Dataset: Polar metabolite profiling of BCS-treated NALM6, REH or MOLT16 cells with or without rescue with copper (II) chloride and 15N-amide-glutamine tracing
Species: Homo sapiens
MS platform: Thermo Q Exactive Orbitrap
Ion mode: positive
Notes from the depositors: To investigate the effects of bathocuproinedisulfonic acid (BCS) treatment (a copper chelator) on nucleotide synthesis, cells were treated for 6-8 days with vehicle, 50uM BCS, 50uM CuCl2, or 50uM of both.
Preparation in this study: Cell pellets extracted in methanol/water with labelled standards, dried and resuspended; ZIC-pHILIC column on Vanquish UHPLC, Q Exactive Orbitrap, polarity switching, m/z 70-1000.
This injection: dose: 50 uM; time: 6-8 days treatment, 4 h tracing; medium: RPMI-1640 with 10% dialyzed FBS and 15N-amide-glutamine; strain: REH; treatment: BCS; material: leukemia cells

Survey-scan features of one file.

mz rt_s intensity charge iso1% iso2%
343.160 515 2.2e5 - - -
209.049 515 1.9e5 - - -
182.045 515 1.7e5 - - -
231.061 515 1.7e5 - - -
342.101 515 1.7e5 - - -
365.117 515 1.3e5 - - -
719.054 516 7.1e5 - - -
448.049 516 4.2e5 - - -
332.145 516 2.8e5 - - -
393.049 516 2.4e5 - - -
456.070 516 2.2e5 - - -
721.050 516 2.1e5 - - -
260.087 516 2.0e5 - - -
364.097 516 1.9e5 - - -
287.043 516 1.5e5 - - -
329.096 516 1.4e5 - - -
143.034 516 1.3e5 - - -
319.063 518 5.1e5 - - -
349.122 518 4.6e5 - - -
347.057 518 3.8e5 - - -
212.067 518 2.6e5 - - -
375.090 518 2.1e5 - - -
410.072 518 2.0e5 - - -
396.112 518 1.6e5 - - -
274.055 518 1.5e5 - - -
174.998 518 1.5e5 - - -
384.102 518 1.3e5 - - -
197.056 519 6.4e5 - - -
132.060 519 5.9e5 - - -
124.073 519 3.6e5 - - -
311.107 519 3.4e5 - - -
310.124 519 2.6e5 - - -
375.197 519 2.5e5 - - -
170.045 519 2.4e5 - - -
204.064 519 2.1e5 - - -
111.019 519 2.0e5 - - -
240.107 519 1.9e5 - - -
433.330 519 1.6e5 - - -
149.035 519 1.4e5 - - -
158.165 519 1.4e5 - - -
411.119 521 2.9e5 - - -
301.102 521 2.6e5 - - -
106.086 522 4.0e5 - - -
98.984 522 2.8e5 - - -
169.061 522 1.2e5 - - -
123.100 522 1.2e5 - - -
362.082 524 6.3e5 - - -
104.107 524 6.2e5 - - -
123.989 524 3.7e5 - - -
255.059 524 3.7e5 - - -
239.148 524 3.2e5 - - -
377.165 524 1.3e5 - - -
284.105 525 4.9e5 - - -
314.107 525 4.4e5 - - -
464.150 525 3.1e5 - - -
294.108 525 2.4e5 - - -
421.334 525 1.6e5 - - -
226.051 525 1.5e5 - - -
113.107 525 1.4e5 - - -
229.198 525 1.3e5 - - -
102.091 525 8.7e4 - - -
322.123 527 5.3e5 - - -
371.040 527 3.1e5 - - -
139.123 527 2.2e5 - - -
170.097 527 2.1e5 - - -
499.216 527 1.7e5 - - -
420.318 527 1.6e5 - - -
200.184 527 1.4e5 - - -
170.118 527 1.3e5 - - -
138.066 527 8.7e4 - - -
98.984 528 6.1e5 - - -
135.096 528 5.2e5 - - -
159.077 528 3.9e5 - - -
424.144 528 2.0e5 - - -
190.108 528 1.6e5 - - -
431.145 528 1.6e5 - - -
133.074 528 1.6e5 - - -
270.102 528 1.6e5 - - -
200.056 528 1.1e5 - - -
180.113 528 1.1e5 - - -
199.144 528 1.1e5 - - -
296.064 530 3.6e5 - - -
363.069 530 2.3e5 - - -
393.101 530 2.3e5 - - -
612.167 530 2.2e5 - - -
213.048 530 1.9e5 - - -
128.144 530 1.7e5 - - -
454.120 530 1.7e5 - - -
251.185 530 1.4e5 - - -
365.117 530 1.4e5 - - -
175.090 530 1.3e5 - - -
151.097 530 1.2e5 - - -
581.993 530 1.1e5 - - -
128.107 530 1.1e5 - - -
225.087 530 1.1e5 - - -
251.123 531 7.5e5 - - -
432.142 531 5.8e5 - - -
666.130 531 5.5e5 1 22 -
86.096 531 5.2e5 - - -
71.073 531 4.4e5 - - -
515.213 531 3.6e5 - - -
123.040 531 2.8e5 - - -
255.096 531 2.4e5 - - -
461.358 531 2.0e5 - - -
300.069 531 2.0e5 - - -
288.055 531 1.7e5 - - -
316.162 531 9.8e4 - - -
89.071 531 9.6e4 - - -
258.083 533 3.6e5 - - -
676.058 533 2.4e5 - - -
307.112 533 2.4e5 - - -
113.035 533 2.1e5 - - -
166.063 533 2.0e5 - - -
293.010 533 1.7e5 - - -
211.019 533 1.7e5 - - -
309.226 533 1.3e5 - - -
236.124 533 9.8e4 - - -
256.104 534 8.5e5 - - -
129.066 534 7.9e5 - - -
258.217 534 4.1e5 - - -
361.086 534 2.6e5 - - -
213.160 534 1.5e5 - - -
284.076 534 1.4e5 - - -
207.061 534 1.1e5 - - -
157.074 534 1.1e5 - - -
313.142 534 8.8e4 - - -
192.070 534 7.4e4 - - -
293.086 535 8.7e5 1 17 -
380.081 535 5.6e5 - - -
408.112 535 4.6e5 - - -
405.208 535 3.4e5 - - -
199.060 535 2.2e5 - - -
316.063 535 2.1e5 - - -
337.089 535 1.9e5 - - -
189.051 535 1.4e5 - - -
131.066 535 1.4e5 - - -
302.242 535 1.3e5 - - -
414.060 535 1.3e5 - - -
416.996 535 1.2e5 - - -
217.129 535 1.0e5 - - -
197.045 535 9.8e4 - - -
390.059 537 8.5e5 1 15 -
275.075 537 6.3e5 - - -
315.068 537 2.3e5 - - -
395.013 537 2.2e5 - - -
119.045 537 1.8e5 - - -
473.198 537 1.4e5 - - -
358.072 537 1.4e5 - - -
177.087 537 1.3e5 - - -
153.066 537 1.1e5 - - -
427.159 537 1.1e5 - - -
207.098 537 1.0e5 - - -
457.303 537 9.1e4 - - -
115.123 537 7.7e4 - - -
323.093 538 8.5e5 - - -
430.108 538 6.0e5 - - -
334.123 538 5.3e5 - - -
164.085 538 4.2e5 - - -
110.071 538 4.0e5 - - -
419.081 538 3.6e5 1 24 -
72.081 538 2.7e5 - - -
164.091 538 2.1e5 - - -
383.011 538 1.9e5 - - -
123.100 538 1.2e5 - - -
188.103 538 9.8e4 - - -
350.107 538 9.8e4 - - -
181.097 538 9.6e4 - - -
345.075 538 9.3e4 - - -
345.091 538 9.0e4 - - -
308.096 538 9.0e4 - - -
214.180 538 7.7e4 - - -
248.034 540 7.6e5 - - -
391.097 540 3.0e5 - - -
164.067 540 2.5e5 - - -
194.118 540 1.8e5 - - -
353.118 540 1.8e5 - - -
192.040 540 1.5e5 - - -
379.097 540 1.5e5 - - -
502.137 540 1.3e5 - - -
259.093 540 1.2e5 - - -
172.142 540 1.0e5 - - -
208.170 540 7.8e4 - - -
339.107 541 5.2e5 - - -
350.063 541 4.7e5 - - -
197.104 541 3.7e5 - - -
228.111 541 3.5e5 - - -
379.086 541 1.1e5 - - -
393.289 541 9.8e4 - - -
332.561 543 3.1e5 - - -
686.092 543 2.9e5 - - -
189.196 543 2.5e5 - - -
374.129 544 3.5e5 - - -
582.988 544 2.3e5 - - -
175.043 544 1.5e5 - - -
170.118 544 1.4e5 - - -
290.240 544 1.4e5 - - -
123.055 546 8.0e5 - - -
73.790 546 6.2e5 - - -
169.986 546 2.5e5 - - -
333.064 546 2.3e5 - - -
542.068 546 2.2e5 - - -
561.094 546 1.7e5 - - -
680.474 546 1.6e5 - - -
136.062 547 7.8e5 - - -
173.092 547 5.5e5 - - -
265.102 547 4.4e5 - - -
914.141 547 2.3e5 - - -
163.133 547 1.7e5 - - -
288.070 547 1.4e5 - - -
349.073 547 1.4e5 - - -
437.091 549 6.9e5 - - -
789.126 549 4.8e5 1 43 -
143.049 549 3.9e5 - - -
126.017 549 3.6e5 - - -
85.052 549 3.6e5 - - -
295.138 549 2.9e5 - - -
126.017 549 2.7e5 - - -
88.022 549 1.5e5 - - -
73.901 549 1.5e5 - - -
192.087 550 5.5e5 - - -
523.048 550 5.5e5 - - -
236.076 550 5.1e5 - - -
501.066 550 5.1e5 - - -
108.011 550 3.5e5 - - -
230.186 550 2.4e5 - - -
75.031 550 2.1e5 - - -
73.789 550 1.9e5 - - -
289.102 550 1.8e5 - - -
319.076 550 1.6e5 - - -
127.022 551 4.7e5 - - -
85.041 551 4.7e5 - - -
376.049 551 4.5e5 - - -
273.018 551 2.6e5 - - -
398.031 553 6.2e5 - - -
773.071 553 5.5e5 - - -
279.090 553 2.8e5 - - -
449.050 553 2.7e5 - - -
458.100 553 2.4e5 - - -
111.092 553 1.8e5 - - -
375.039 554 7.5e5 - - -
508.123 554 5.7e5 - - -
500.055 554 2.9e5 - - -
127.019 554 2.2e5 - - -
80.049 554 2.1e5 - - -
130.058 556 5.9e5 - - -
144.982 556 5.3e5 - - -
183.040 556 5.2e5 - - -
243.097 556 3.4e5 - - -
611.082 556 3.3e5 - - -
137.035 556 2.4e5 - - -
117.102 556 2.2e5 - - -
73.028 556 1.5e5 - - -
486.071 557 8.9e5 - - -
130.010 557 7.7e5 - - -
148.025 557 7.7e5 - - -
344.071 557 3.6e5 - - -
633.065 557 2.8e5 - - -
419.110 557 1.5e5 - - -
255.016 559 6.4e5 - - -
130.064 559 5.5e5 - - -
348.138 559 5.2e5 - - -
148.123 559 4.1e5 - - -
222.061 559 3.4e5 - - -
103.071 559 2.9e5 - - -
148.087 559 2.9e5 - - -
308.096 559 2.6e5 - - -
89.071 559 1.2e5 - - -
360.149 560 5.4e5 - - -
365.081 560 3.7e5 - - -
213.160 560 2.4e5 - - -
131.008 560 1.7e5 - - -
218.066 562 3.8e5 - - -
125.076 562 2.6e5 - - -
344.096 562 2.4e5 - - -
296.050 562 2.0e5 - - -
70.029 562 1.9e5 - - -
414.059 562 1.6e5 - - -
244.081 563 9.1e5 - - -
365.104 563 8.9e5 - - -
157.061 563 8.2e5 - - -
237.006 563 5.5e5 - - -
133.056 563 5.2e5 - - -
551.074 563 5.0e5 1 45 -
492.114 563 4.6e5 - - -
368.080 563 4.4e5 - - -
311.050 563 4.3e5 - - -
363.113 563 4.0e5 - - -
337.093 563 3.6e5 - - -
375.051 563 3.2e5 - - -
270.053 563 3.1e5 - - -
435.019 563 3.0e5 - - -
379.135 563 2.6e5 - - -
458.085 563 2.5e5 - - -
508.053 563 2.4e5 - - -
179.064 563 2.3e5 - - -
274.091 563 2.3e5 - - -
376.040 563 2.3e5 - - -
287.086 563 2.3e5 - - -
292.101 563 2.2e5 - - -
133.020 563 1.9e5 - - -
264.084 563 1.9e5 - - -
230.065 563 1.8e5 - - -
626.975 563 1.8e5 - - -
202.083 563 1.7e5 - - -
167.045 563 1.7e5 - - -
88.039 565 9.1e5 - - -
134.058 565 8.6e5 - - -
291.081 565 7.7e5 - - -
276.997 565 7.6e5 - - -
197.056 565 5.4e5 - - -
248.076 565 5.2e5 - - -
266.086 565 4.8e5 - - -
318.080 565 4.3e5 - - -
267.060 565 2.8e5 - - -
209.056 565 2.8e5 - - -
126.025 565 2.4e5 - - -
207.061 565 2.0e5 - - -
446.106 565 1.8e5 - - -
338.085 565 1.8e5 - - -
552.102 565 1.8e5 - - -
346.111 565 1.7e5 - - -
460.203 565 1.7e5 - - -
204.044 566 8.4e5 - - -
158.154 566 7.7e5 - - -
227.066 566 7.1e5 - - -
433.107 566 5.9e5 - - -
160.061 566 5.1e5 - - -
693.131 566 5.0e5 - - -
306.081 566 4.7e5 - - -
221.077 566 4.6e5 - - -
416.066 566 4.3e5 - - -
742.089 566 3.8e5 - - -
430.062 566 3.5e5 - - -
385.068 566 3.5e5 - - -
234.060 566 3.3e5 - - -
567.052 566 3.1e5 - - -
176.056 566 2.7e5 - - -
319.062 566 2.6e5 - - -
170.044 566 2.6e5 - - -
235.092 566 2.4e5 - - -
377.027 566 2.3e5 - - -
342.101 566 2.0e5 - - -
349.086 566 2.0e5 - - -
261.059 566 1.9e5 - - -
200.184 566 1.9e5 - - -
738.131 566 1.7e5 - - -
155.082 566 1.7e5 - - -
506.072 566 1.6e5 - - -
262.091 566 1.4e5 - - -
375.090 566 1.3e5 - - -
410.128 566 1.2e5 - - -
339.102 567 9.3e5 - - -
173.056 567 8.2e5 - - -
249.118 567 7.8e5 - - -
303.081 567 7.3e5 - - -
263.075 567 7.2e5 - - -
429.058 567 6.9e5 - - -
178.071 567 6.5e5 - - -
264.070 567 6.3e5 - - -
351.042 567 6.3e5 - - -
447.104 567 6.2e5 - - -
666.130 567 5.3e5 - - -
296.096 567 5.3e5 - - -
193.054 567 5.2e5 - - -
206.066 567 4.9e5 - - -
743.087 567 4.8e5 - - -
340.086 567 4.3e5 - - -
164.056 567 3.9e5 - - -
155.045 567 3.8e5 - - -
214.032 567 3.8e5 - - -
361.084 567 3.5e5 - - -
381.112 567 3.4e5 - - -
258.053 567 3.1e5 - - -
323.107 567 3.1e5 - - -
113.023 567 3.0e5 - - -
134.045 567 2.7e5 - - -
212.053 567 2.7e5 - - -
461.015 567 2.6e5 - - -
352.086 567 2.4e5 - - -
312.091 567 2.3e5 - - -
282.081 567 2.3e5 - - -
366.101 567 2.3e5 - - -
456.058 567 2.0e5 - - -
466.099 567 2.0e5 - - -
405.112 567 1.9e5 - - -
72.044 567 1.8e5 - - -
252.071 567 1.6e5 - - -
271.092 567 1.5e5 - - -
216.050 567 1.4e5 - - -
132.102 567 1.2e5 - - -
393.102 569 7.1e5 - - -
364.123 569 6.5e5 - - -
316.063 569 6.3e5 - - -
364.097 569 6.0e5 - - -
87.044 569 5.6e5 - - -
301.052 569 4.3e5 - - -
232.092 569 4.2e5 - - -
249.071 569 4.0e5 - - -
230.027 569 3.9e5 - - -
345.042 569 3.8e5 - - -
